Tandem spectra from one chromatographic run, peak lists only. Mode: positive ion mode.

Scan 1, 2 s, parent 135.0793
(93.0448, 100)|(94.0527, 72)|(135.0795, 55)|(84.0319, 13)|(95.0612, 4)|(95.0547, 4)|(107.0857, 4)|(93.0701, 3)|(83.0241, 3)|(79.0544, 2).

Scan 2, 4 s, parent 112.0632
(72.9374, 100)|(90.9477, 55)|(108.9583, 17)|(70.9421, 9)|(71.9405, 6)|(89.0020, 6)|(88.9524, 5)|(98.0072, 4)|(88.0042, 3)|(97.0095, 3).

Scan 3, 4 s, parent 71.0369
(56.9653, 100)|(67.5102, 20)|(55.0548, 8)|(60.9581, 5)|(58.5050, 2)|(57.0579, 2).

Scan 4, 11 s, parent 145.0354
(122.0194, 100)|(100.1121, 25)|(121.9663, 19)|(84.9598, 18)|(118.9675, 9)|(97.0077, 8)|(99.0441, 8)|(123.9646, 6)|(102.9705, 5)|(62.9295, 3)|(124.0150, 3)|(123.0229, 3)|(72.0809, 3)|(119.9758, 3)|(71.0500, 3)|(120.9823, 2)|(116.9732, 2).

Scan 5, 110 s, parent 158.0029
(125.0027, 100)|(97.0076, 35)|(106.9920, 34)|(128.9509, 26)|(146.9614, 23)|(55.9349, 21)|(135.9455, 14)|(113.9637, 12)|(153.9559, 11)|(125.9611, 8)|(114.1278, 8)|(131.9744, 8)|(90.9477, 7)|(88.9684, 6)|(72.9373, 5)|(78.9972, 5)|(107.9504, 4)|(108.9585, 2)|(117.0119, 2).

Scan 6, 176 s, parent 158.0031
(125.0027, 100)|(97.0076, 44)|(106.9920, 35)|(128.9509, 28)|(55.9349, 25)|(146.9615, 21)|(135.9457, 12)|(153.9560, 11)|(131.9744, 9)|(125.9613, 8)|(113.9637, 8)|(90.9477, 8)|(72.9374, 7)|(88.9684, 6)|(78.9971, 6)|(107.9504, 4)|(107.1020, 4)|(117.9608, 2)|(69.0707, 2).

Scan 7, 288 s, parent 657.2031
(616.1766, 100)|(617.1796, 50)|(557.1633, 29)|(558.1661, 14)|(618.1819, 6)|(498.1503, 4).

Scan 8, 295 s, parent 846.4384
(119.0857, 100)|(135.0806, 28)|(415.2117, 13)|(120.0889, 9)|(281.1378, 5)|(107.0856, 4)|(416.2151, 4)|(69.0338, 4)|(136.0842, 3)|(129.0548, 3)|(147.0654, 2).

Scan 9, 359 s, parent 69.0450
(69.0450, 100)|(55.0422, 1).

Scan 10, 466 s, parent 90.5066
(88.0042, 100)|(89.0018, 47)|(87.0040, 16)|(57.9352, 15)|(72.9373, 9)|(59.9306, 6)|(84.9457, 6)|(74.9376, 4)|(86.9411, 3)|(56.9652, 2).

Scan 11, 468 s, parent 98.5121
(87.0041, 100)|(88.0043, 87)|(97.0096, 75)|(72.9374, 22)|(96.0094, 15)|(90.9477, 8)|(56.9653, 6)|(56.9431, 4)|(57.9356, 4)|(74.9383, 4)|(77.9996, 3)|(89.0028, 3).

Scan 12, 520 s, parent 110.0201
(87.0041, 100)|(96.0093, 13)|(88.0041, 10)|(97.0095, 8)|(77.9988, 5)|(70.9421, 3)|(86.0064, 2)|(72.9373, 2).

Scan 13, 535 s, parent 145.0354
(122.0194, 100)|(84.9598, 21)|(121.9662, 18)|(99.0441, 12)|(118.9675, 7)|(97.0077, 7)|(123.9645, 7)|(102.9703, 5)|(124.0152, 4)|(100.1121, 3)|(120.9809, 3)|(71.0493, 3)|(123.0230, 3)|(72.0811, 3)|(127.0390, 2)|(62.9295, 2)|(85.0294, 2).

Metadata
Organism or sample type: Mus musculus
Mass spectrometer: Q-Exactive
Preparation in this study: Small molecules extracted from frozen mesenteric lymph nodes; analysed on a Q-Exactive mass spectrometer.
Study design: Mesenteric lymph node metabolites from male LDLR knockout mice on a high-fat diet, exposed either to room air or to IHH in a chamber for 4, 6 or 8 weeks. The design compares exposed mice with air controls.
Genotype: LDLR knockout
Latitude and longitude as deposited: 32.84 N, 117.26 W
Treatment: room air control
Time: 6 weeks
Medium: high-fat diet
Material: mesenteric lymph node
Project: Mouse Mesenteric Lymph Node Metabolites
Tags: Mouse, Lymph Node
Repository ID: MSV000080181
